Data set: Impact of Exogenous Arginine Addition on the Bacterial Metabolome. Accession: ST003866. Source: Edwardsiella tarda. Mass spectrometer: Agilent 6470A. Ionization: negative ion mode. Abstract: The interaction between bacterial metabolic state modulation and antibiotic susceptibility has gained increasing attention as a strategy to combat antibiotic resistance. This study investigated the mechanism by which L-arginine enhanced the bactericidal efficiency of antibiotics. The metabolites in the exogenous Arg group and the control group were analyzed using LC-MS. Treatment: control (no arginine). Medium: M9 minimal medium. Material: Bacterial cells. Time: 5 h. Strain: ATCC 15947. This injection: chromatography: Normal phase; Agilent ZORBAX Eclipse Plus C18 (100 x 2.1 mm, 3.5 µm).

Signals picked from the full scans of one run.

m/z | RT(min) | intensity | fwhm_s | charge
425.2492 | 9.85 | 1.2e6 | 3 | -
492.2739 | 9.86 | 3.6e6 | 10 | -
435.1565 | 9.86 | 2.3e6 | 9 | -
241.2166 | 9.86 | 2.2e6 | 3 | -
413.1960 | 9.86 | 1.3e6 | 4 | -
310.9303 | 9.86 | 1.2e6 | 10 | -
267.2020 | 9.86 | 9.3e5 | 4 | -
324.1339 | 9.86 | 7.3e5 | 2 | -
108.8197 | 9.86 | 9.2e5 | 7 | -
109.0682 | 9.86 | 8.9e5 | 10 | -
298.9425 | 9.86 | 6.9e5 | 4 | -
117.9176 | 9.87 | 3.0e6 | 9 | -
466.2813 | 9.87 | 2.0e6 | 20 | -
130.9150 | 9.87 | 1.5e6 | 6 | -
115.8960 | 9.87 | 1.1e6 | 21 | -
952.5590 | 9.87 | 8.1e5 | 4 | -
127.0135 | 9.88 | 2.1e6 | 29 | -
987.6321 | 9.88 | 1.4e6 | 3 | -
409.2366 | 9.88 | 5.0e6 | 11 | 1
133.9222 | 9.88 | 3.4e6 | 18 | -
412.1899 | 9.88 | 3.3e6 | 4 | -
130.9276 | 9.88 | 1.4e6 | 12 | -
130.9702 | 9.88 | 1.2e6 | 7 | -
115.9420 | 9.88 | 1.2e6 | 6 | -
102.9306 | 9.88 | 9.5e5 | 33 | -
437.0822 | 9.88 | 9.5e5 | 3 | -
465.2630 | 9.88 | 7.9e5 | 7 | -
128.9581 | 9.88 | 6.5e5 | 12 | -
117.9272 | 9.89 | 5.5e6 | 32 | -
492.1035 | 9.89 | 4.2e6 | 3 | -
438.9912 | 9.89 | 2.8e6 | 14 | -
495.5905 | 9.89 | 2.6e6 | 3 | -
489.0616 | 9.89 | 2.6e6 | 3 | -
1007.6121 | 9.89 | 1.1e6 | 3 | -
554.8711 | 9.89 | 1.0e6 | 5 | -
1018.5404 | 9.89 | 1.0e6 | 5 | -
144.9905 | 9.89 | 9.4e5 | 5 | -
165.0909 | 9.89 | 3.2e6 | 5 | -
117.9176 | 9.89 | 3.1e6 | 6 | -
123.0802 | 9.89 | 3.0e6 | 6 | -
123.3280 | 9.89 | 2.4e6 | 4 | -
115.6172 | 9.89 | 1.7e6 | 5 | -
214.0478 | 9.89 | 1.3e6 | 4 | -
112.9702 | 9.89 | 8.8e5 | 8 | -
950.5502 | 9.90 | 4.6e6 | 6 | 1
628.2856 | 9.90 | 3.6e6 | 5 | -
123.0816 | 9.90 | 1.6e6 | 3 | -
432.7665 | 9.90 | 1.5e6 | 3 | -
1421.8821 | 9.90 | 1.4e6 | 3 | -
123.3307 | 9.90 | 1.1e6 | 5 | -
592.2336 | 9.91 | 2.7e6 | 3 | -
435.1367 | 9.91 | 2.4e6 | 5 | -
497.2780 | 9.91 | 1.2e6 | 3 | -
914.5554 | 9.91 | 8.5e5 | 5 | -
764.2591 | 9.91 | 8.0e5 | 3 | -
103.1752 | 9.91 | 6.9e5 | 5 | -
115.7311 | 9.91 | 5.7e5 | 3 | -
696.2713 | 9.92 | 2.3e6 | 6 | -
398.2444 | 9.92 | 1.4e6 | 3 | -
437.7623 | 9.92 | 1.1e6 | 3 | -
550.8789 | 9.93 | 1.1e6 | 7 | -
552.8742 | 9.93 | 9.9e5 | 4 | -
451.2674 | 9.94 | 1.2e6 | 2 | -
267.2114 | 9.94 | 1.1e6 | 11 | -
845.4948 | 9.94 | 9.2e5 | 5 | -
843.1759 | 9.94 | 1.1e6 | 7 | -
594.3068 | 9.94 | 7.4e5 | 3 | -
708.2075 | 9.95 | 1.2e6 | 6 | -
668.4732 | 9.95 | 1.1e6 | 4 | -
267.2065 | 9.95 | 8.6e5 | 4 | -
107.2982 | 9.96 | 1.3e6 | 3 | -
625.3563 | 9.96 | 9.9e5 | 3 | -
158.9774 | 9.96 | 9.4e5 | 8 | -
420.6633 | 9.97 | 8.7e5 | 2 | -
241.2164 | 9.97 | 7.6e5 | 3 | -
949.4800 | 9.98 | 1.5e6 | 4 | -
105.8163 | 9.98 | 1.3e6 | 3 | -
424.0935 | 9.98 | 1.2e6 | 3 | -
108.8353 | 9.98 | 7.0e5 | 3 | -
559.2263 | 9.98 | 3.4e6 | 4 | -
424.2692 | 9.98 | 3.1e6 | 3 | -
105.8151 | 9.98 | 2.9e6 | 6 | -
624.3515 | 9.98 | 2.8e6 | 4 | -
847.5110 | 9.98 | 2.2e6 | 3 | 1
106.0636 | 9.98 | 1.9e6 | 5 | -
523.1772 | 9.98 | 1.6e6 | 3 | -
107.2983 | 9.98 | 1.6e6 | 3 | -
283.2637 | 9.98 | 1.2e6 | 4 | -
561.1969 | 9.98 | 1.0e6 | 6 | -
724.8732 | 9.98 | 1.0e6 | 5 | -
178.9621 | 9.98 | 7.4e5 | 17 | -
159.9455 | 9.98 | 6.3e5 | 3 | -
313.0782 | 9.98 | 5.6e5 | 5 | -
102.9554 | 9.98 | 5.4e5 | 4 | -
224.8224 | 9.99 | 1.7e6 | 5 | -
627.2129 | 9.99 | 1.6e6 | 3 | -
494.2896 | 9.99 | 1.4e6 | 4 | -
446.9058 | 9.99 | 1.3e6 | 7 | -
106.0657 | 9.99 | 8.6e5 | 5 | -
435.8467 | 10.00 | 2.7e6 | 3 | -
534.3183 | 10.00 | 2.3e6 | 4 | -
378.9193 | 10.00 | 1.1e6 | 8 | -
950.4845 | 10.00 | 7.5e5 | 4 | -
249.2218 | 10.00 | 6.7e5 | 4 | -
1329.7516 | 10.01 | 1.5e6 | 5 | -
437.0906 | 10.01 | 1.5e6 | 12 | -
437.4320 | 10.01 | 9.4e5 | 4 | -
403.2260 | 10.02 | 1.1e6 | 6 | -
895.5017 | 10.02 | 2.9e6 | 8 | -
565.2100 | 10.03 | 1.4e6 | 13 | -
1030.4730 | 10.03 | 9.5e5 | 7 | -
961.4820 | 10.03 | 4.8e6 | 7 | -
901.5429 | 10.03 | 1.2e6 | 15 | -
267.2461 | 10.04 | 2.0e6 | 5 | -
1330.7577 | 10.04 | 1.1e6 | 5 | -
708.2057 | 10.04 | 1.0e6 | 5 | -
125.8123 | 10.04 | 8.2e5 | 8 | -
167.0102 | 10.04 | 4.3e6 | 23 | -
108.9393 | 10.04 | 2.5e6 | 12 | -
1025.5849 | 10.04 | 1.6e6 | 3 | -
347.2201 | 10.04 | 1.3e6 | 3 | -
573.2334 | 10.04 | 1.2e6 | 7 | -
831.4823 | 10.04 | 1.0e6 | 9 | -
1352.7364 | 10.04 | 8.6e5 | 3 | -
134.0458 | 10.04 | 6.6e5 | 5 | -
279.2325 | 10.05 | 4.2e6 | 4 | 1
267.2400 | 10.05 | 3.6e6 | 14 | -
874.5203 | 10.05 | 3.2e6 | 9 | -
437.7580 | 10.05 | 1.8e6 | 6 | -
432.7667 | 10.05 | 1.7e6 | 7 | -
267.2164 | 10.05 | 1.2e6 | 3 | -
115.9426 | 10.05 | 1.0e6 | 20 | -
436.0939 | 10.06 | 5.3e6 | 5 | 3
437.9652 | 10.06 | 4.8e6 | 3 | -
432.5636 | 10.06 | 4.5e6 | 3 | -
224.8177 | 10.06 | 1.6e6 | 9 | -
267.1554 | 10.06 | 1.5e6 | 5 | -
434.9119 | 10.06 | 1.4e6 | 7 | -
217.8837 | 10.06 | 6.6e5 | 5 | -
436.2270 | 10.06 | 4.6e6 | 2 | -
217.8782 | 10.06 | 8.9e5 | 11 | -
1387.8149 | 10.06 | 8.4e5 | 7 | -
433.5413 | 10.07 | 2.7e6 | 6 | -
435.1366 | 10.07 | 2.4e6 | 3 | -
437.4241 | 10.07 | 1.3e6 | 16 | -
435.1568 | 10.07 | 2.2e6 | 4 | -
435.3464 | 10.08 | 2.2e6 | 9 | -
267.1500 | 10.08 | 1.6e6 | 9 | -
436.0767 | 10.08 | 3.0e6 | 6 | -
492.3760 | 10.08 | 2.5e6 | 4 | -
1018.5373 | 10.08 | 2.0e6 | 5 | -
434.9202 | 10.08 | 1.2e6 | 9 | -
696.2711 | 10.09 | 2.4e6 | 7 | -
520.3019 | 10.09 | 2.0e6 | 6 | -
109.0673 | 10.09 | 1.5e6 | 4 | -
1086.5246 | 10.09 | 1.0e6 | 4 | -
130.9163 | 10.09 | 7.8e5 | 4 | -
493.3326 | 10.10 | 5.4e6 | 3 | -
1421.8850 | 10.10 | 2.5e6 | 4 | 1
1386.8094 | 10.10 | 1.4e6 | 7 | -
103.2866 | 10.10 | 9.2e5 | 5 | -
265.1474 | 10.10 | 8.3e5 | 5 | -
1364.8261 | 10.10 | 7.2e5 | 4 | 1
123.5787 | 10.10 | 5.9e5 | 4 | -
123.3280 | 10.11 | 3.7e6 | 5 | -
489.0578 | 10.11 | 1.9e6 | 5 | -
495.5942 | 10.11 | 1.7e6 | 5 | -
1007.6100 | 10.11 | 1.6e6 | 4 | -
123.3310 | 10.11 | 1.5e6 | 5 | -
130.9705 | 10.11 | 9.5e5 | 21 | -
268.2240 | 10.11 | 5.7e5 | 6 | -
492.0970 | 10.12 | 4.0e6 | 4 | 1
103.1750 | 10.12 | 1.9e6 | 5 | -
224.8236 | 10.12 | 9.3e5 | 7 | -
115.7311 | 10.12 | 8.3e5 | 5 | -
831.4824 | 10.12 | 6.6e5 | 7 | -
103.1771 | 10.12 | 5.9e5 | 3 | -
628.2848 | 10.13 | 4.9e6 | 5 | 1
434.6549 | 10.13 | 2.6e6 | 7 | -
115.6171 | 10.13 | 2.4e6 | 6 | -
1443.8680 | 10.13 | 9.2e5 | 4 | -
1019.5414 | 10.13 | 8.7e5 | 6 | -
1008.6120 | 10.13 | 1.3e6 | 4 | -
764.2595 | 10.13 | 1.1e6 | 7 | -
914.5537 | 10.13 | 8.9e5 | 4 | -
196.0370 | 10.13 | 7.7e5 | 6 | -
435.8421 | 10.14 | 1.8e6 | 8 | 3
117.9272 | 10.14 | 4.4e6 | 3 | -
435.1272 | 10.14 | 1.4e6 | 5 | -
942.5850 | 10.14 | 1.2e6 | 3 | 1
435.5911 | 10.15 | 9.5e5 | 7 | -
254.2198 | 10.15 | 7.4e5 | 3 | -
108.8352 | 10.16 | 8.8e5 | 8 | -
574.3124 | 10.16 | 7.9e5 | 3 | -
409.2378 | 10.16 | 6.0e5 | 3 | -
1351.7348 | 10.17 | 1.0e6 | 10 | -
125.8125 | 10.17 | 6.8e5 | 17 | -
434.9012 | 10.17 | 6.0e5 | 4 | -
435.1689 | 10.17 | 3.4e6 | 3 | -
1029.4671 | 10.17 | 2.0e6 | 10 | -
108.9393 | 10.17 | 1.9e6 | 14 | -
519.2950 | 10.17 | 8.2e5 | 8 | -
963.4859 | 10.17 | 7.3e5 | 11 | -
1330.7556 | 10.17 | 5.4e5 | 4 | -
916.5683 | 10.17 | 2.6e6 | 11 | 1
433.5429 | 10.17 | 2.2e6 | 9 | -
397.2262 | 10.17 | 6.8e5 | 21 | -
265.1474 | 10.17 | 6.7e5 | 8 | -
435.3568 | 10.18 | 2.3e6 | 1 | -
436.2092 | 10.18 | 2.3e6 | 6 | -
437.7628 | 10.18 | 1.0e6 | 3 | -
1097.4543 | 10.18 | 9.4e5 | 8 | -
325.2383 | 10.18 | 9.3e5 | 4 | -
436.2270 | 10.19 | 3.8e6 | 3 | -
435.3760 | 10.19 | 1.5e6 | 3 | -
633.1977 | 10.19 | 6.5e5 | 8 | -
136.9996 | 10.19 | 6.3e5 | 9 | -
611.3818 | 10.20 | 1.1e6 | 5 | -
283.2638 | 10.20 | 8.3e5 | 6 | -
436.4246 | 10.20 | 4.5e6 | 9 | -
548.2946 | 10.20 | 2.1e6 | 4 | -
573.2334 | 10.20 | 1.4e6 | 17 | -
267.3163 | 10.20 | 1.2e6 | 4 | -
115.8973 | 10.20 | 9.0e5 | 4 | -
130.9715 | 10.20 | 8.8e5 | 9 | -
108.7930 | 10.20 | 8.2e5 | 6 | -
1165.4418 | 10.20 | 6.2e5 | 10 | -
116.8503 | 10.20 | 5.6e5 | 9 | -
117.9272 | 10.21 | 5.3e6 | 3 | 1
173.9251 | 10.21 | 1.9e6 | 10 | -
115.9430 | 10.21 | 9.7e5 | 9 | -
116.9504 | 10.21 | 6.0e5 | 22 | -
435.4333 | 10.22 | 4.8e6 | 3 | -
511.2944 | 10.22 | 9.1e5 | 10 | -
109.3163 | 10.22 | 5.6e5 | 7 | -
911.1636 | 10.23 | 9.6e5 | 9 | -
409.2376 | 10.23 | 7.7e5 | 5 | -
979.1497 | 10.23 | 6.5e5 | 10 | -
436.0773 | 10.23 | 2.6e6 | 8 | -
113.9875 | 10.23 | 1.5e6 | 7 | -
478.2917 | 10.23 | 1.2e6 | 22 | -
506.2452 | 10.23 | 1.0e6 | 16 | -
115.9217 | 10.23 | 1.0e6 | 6 | -
159.9457 | 10.23 | 6.9e5 | 16 | -
587.1901 | 10.23 | 6.2e5 | 4 | -
707.2019 | 10.24 | 5.1e6 | 16 | 1
117.9272 | 10.24 | 4.6e6 | 8 | -
493.2087 | 10.24 | 3.6e6 | 25 | -
510.2907 | 10.24 | 3.4e6 | 14 | -
962.4854 | 10.24 | 2.4e6 | 11 | -
589.1826 | 10.24 | 1.8e6 | 22 | -
561.1975 | 10.24 | 1.4e6 | 25 | -
495.2060 | 10.24 | 1.2e6 | 19 | -
1030.4721 | 10.24 | 1.1e6 | 8 | -
1352.7358 | 10.24 | 9.5e5 | 10 | -
108.7932 | 10.24 | 6.7e5 | 10 | -
455.2386 | 10.24 | 6.7e5 | 14 | -
1026.5907 | 10.25 | 1.1e6 | 10 | -
435.5824 | 10.25 | 9.4e5 | 4 | -
115.9142 | 10.25 | 5.5e5 | 5 | -
775.1882 | 10.27 | 2.4e6 | 15 | 1
575.1695 | 10.27 | 7.5e5 | 18 | -
590.1872 | 10.27 | 6.6e5 | 12 | -
434.6487 | 10.28 | 1.6e6 | 8 | -
843.1757 | 10.28 | 1.5e6 | 10 | -
629.1859 | 10.28 | 7.8e5 | 11 | -
437.7667 | 10.28 | 6.6e5 | 3 | -
389.2901 | 10.29 | 9.0e5 | 5 | -
494.2112 | 10.30 | 9.7e5 | 21 | -
314.2413 | 10.30 | 8.3e5 | 5 | -
675.1586 | 10.31 | 7.5e5 | 3 | -
725.4750 | 10.32 | 2.6e6 | 4 | 1
559.2877 | 10.32 | 1.8e6 | 15 | -
539.1840 | 10.32 | 1.7e6 | 5 | -
557.4531 | 10.32 | 1.2e6 | 3 | -
118.9254 | 10.32 | 1.2e6 | 2 | -
267.3172 | 10.32 | 1.0e6 | 3 | -
861.4486 | 10.32 | 9.7e5 | 5 | 1
397.1917 | 10.32 | 5.8e5 | 4 | -
367.1572 | 10.32 | 4.4e6 | 5 | 1
313.2380 | 10.32 | 4.4e6 | 5 | -
655.4211 | 10.32 | 3.3e6 | 5 | 1
471.1939 | 10.32 | 2.8e6 | 5 | 1
793.4615 | 10.32 | 1.6e6 | 5 | 1
396.1588 | 10.32 | 1.3e6 | 6 | -
435.8474 | 10.32 | 1.2e6 | 4 | -
607.1700 | 10.32 | 8.4e5 | 4 | -
267.2497 | 10.32 | 8.2e5 | 7 | -
267.2161 | 10.32 | 8.2e5 | 7 | -
403.2075 | 10.33 | 3.0e6 | 4 | 1
432.5632 | 10.33 | 2.6e6 | 4 | -
437.9653 | 10.33 | 2.5e6 | 4 | -
267.1550 | 10.33 | 1.0e6 | 8 | -
436.0892 | 10.33 | 2.6e6 | 7 | -
267.2473 | 10.33 | 8.9e5 | 10 | -
503.2829 | 10.35 | 9.1e5 | 12 | -
108.9393 | 10.35 | 8.7e5 | 5 | -
267.3113 | 10.35 | 8.0e5 | 3 | -
432.7662 | 10.35 | 7.2e5 | 9 | -
437.7578 | 10.35 | 7.1e5 | 9 | -
503.4441 | 10.35 | 6.9e5 | 4 | -
503.2570 | 10.36 | 2.0e6 | 11 | -
434.6482 | 10.36 | 8.9e5 | 4 | -
698.4181 | 10.36 | 7.1e5 | 3 | -
438.9989 | 10.36 | 6.0e5 | 12 | -
130.9458 | 10.37 | 8.1e5 | 7 | -
291.0067 | 10.37 | 5.7e5 | 50 | -
299.2583 | 10.37 | 8.5e5 | 4 | -
485.2827 | 10.37 | 7.5e5 | 11 | -
113.0073 | 10.37 | 7.1e5 | 7 | -
506.3247 | 10.38 | 2.8e6 | 8 | 1
423.2679 | 10.39 | 2.7e6 | 8 | -
423.2790 | 10.39 | 1.5e6 | 5 | -
118.9255 | 10.39 | 1.1e6 | 8 | -
112.9866 | 10.39 | 6.8e5 | 6 | -
917.4372 | 10.39 | 5.4e5 | 7 | -
436.4166 | 10.40 | 1.4e6 | 11 | -
850.4520 | 10.40 | 7.0e5 | 5 | -
109.0677 | 10.40 | 5.8e5 | 22 | -
713.4743 | 10.41 | 4.1e6 | 5 | 1
781.4616 | 10.41 | 2.9e6 | 5 | 1
601.4417 | 10.41 | 2.5e6 | 4 | 1
594.3944 | 10.41 | 1.2e6 | 4 | 1
737.4178 | 10.41 | 1.0e6 | 4 | 1
370.1815 | 10.41 | 6.0e5 | 6 | -
669.4310 | 10.42 | 1.9e6 | 3 | -
340.2095 | 10.42 | 9.8e5 | 4 | -
438.9918 | 10.42 | 7.3e5 | 6 | -
459.1945 | 10.43 | 5.5e6 | 5 | 1
849.4506 | 10.43 | 1.4e6 | 6 | -
511.4703 | 10.43 | 1.0e6 | 3 | -
409.1671 | 10.43 | 1.0e6 | 4 | -
882.4975 | 10.43 | 7.7e5 | 16 | -
313.1913 | 10.43 | 7.6e5 | 4 | -
420.6621 | 10.43 | 6.1e5 | 5 | -
527.1824 | 10.44 | 3.2e6 | 6 | 1
595.1687 | 10.44 | 1.5e6 | 7 | 1
663.1574 | 10.44 | 1.2e6 | 7 | -
385.1906 | 10.44 | 1.1e6 | 6 | -
605.4173 | 10.44 | 9.9e5 | 28 | -
453.1783 | 10.44 | 7.5e5 | 6 | -
731.1451 | 10.44 | 7.0e5 | 6 | -
425.8696 | 10.46 | 7.4e5 | 4 | -
384.1613 | 10.47 | 1.4e6 | 9 | 1
633.4494 | 10.48 | 4.4e6 | 24 | 1
475.3274 | 10.48 | 1.4e6 | 4 | 1
843.1764 | 10.48 | 1.1e6 | 13 | -
464.2501 | 10.49 | 3.8e6 | 14 | 1
585.4318 | 10.49 | 1.3e6 | 4 | 1
463.2068 | 10.49 | 1.2e6 | 64 | -
173.9251 | 10.50 | 2.5e6 | 12 | -
775.1893 | 10.50 | 2.0e6 | 12 | -
423.4095 | 10.50 | 1.6e6 | 15 | 1
132.8665 | 10.50 | 8.3e5 | 42 | -
437.9754 | 10.51 | 2.0e6 | 4 | -
432.5531 | 10.51 | 2.0e6 | 4 | -
115.9420 | 10.51 | 8.4e5 | 18 | -
979.1525 | 10.51 | 6.8e5 | 9 | -
949.4806 | 10.51 | 6.2e5 | 13 | -
506.3241 | 10.52 | 3.0e6 | 4 | 1
531.2341 | 10.52 | 1.3e6 | 13 | -
159.9457 | 10.52 | 7.9e5 | 13 | -
435.0864 | 10.52 | 4.0e6 | 4 | -
477.3416 | 10.52 | 2.0e6 | 6 | 1
105.8129 | 10.53 | 2.9e6 | 19 | -
106.0636 | 10.53 | 6.4e5 | 19 | -
435.4301 | 10.54 | 1.4e6 | 5 | -
118.9255 | 10.54 | 1.2e6 | 11 | -
115.8964 | 10.54 | 8.9e5 | 19 | -
112.9621 | 10.54 | 8.7e5 | 16 | -
130.9152 | 10.54 | 8.5e5 | 18 | -
911.1650 | 10.54 | 7.4e5 | 16 | -
831.1777 | 10.54 | 5.9e5 | 13 | -
393.2776 | 10.55 | 3.2e6 | 4 | 1
440.2220 | 10.55 | 1.8e6 | 6 | 1
424.2702 | 10.55 | 9.1e5 | 14 | -
105.8151 | 10.56 | 1.4e6 | 17 | -
481.2107 | 10.56 | 9.4e5 | 14 | -
423.3056 | 10.56 | 7.4e5 | 7 | -
695.2020 | 10.57 | 1.5e6 | 13 | -
457.2254 | 10.57 | 1.3e6 | 6 | -
763.1888 | 10.57 | 8.0e5 | 13 | 1
449.2844 | 10.58 | 1.3e6 | 3 | -
433.2355 | 10.58 | 6.2e5 | 20 | -
627.2137 | 10.59 | 3.3e6 | 13 | 1
423.2788 | 10.59 | 2.5e6 | 8 | -
437.9816 | 10.59 | 1.4e6 | 3 | -
432.5470 | 10.59 | 1.4e6 | 3 | -
425.8701 | 10.59 | 8.6e5 | 5 | -
420.6585 | 10.59 | 8.4e5 | 3 | -
165.0397 | 10.61 | 3.0e6 | 22 | -
443.2467 | 10.61 | 2.1e6 | 5 | 1
436.2722 | 10.61 | 1.3e6 | 6 | -
435.0920 | 10.61 | 1.3e6 | 8 | -
149.0083 | 10.61 | 1.1e6 | 20 | -
145.9223 | 10.61 | 7.6e5 | 14 | -
435.2167 | 10.62 | 2.0e6 | 7 | -
423.0993 | 10.62 | 8.5e5 | 7 | -
381.1730 | 10.62 | 8.5e5 | 4 | -
490.2255 | 10.62 | 7.2e5 | 61 | -
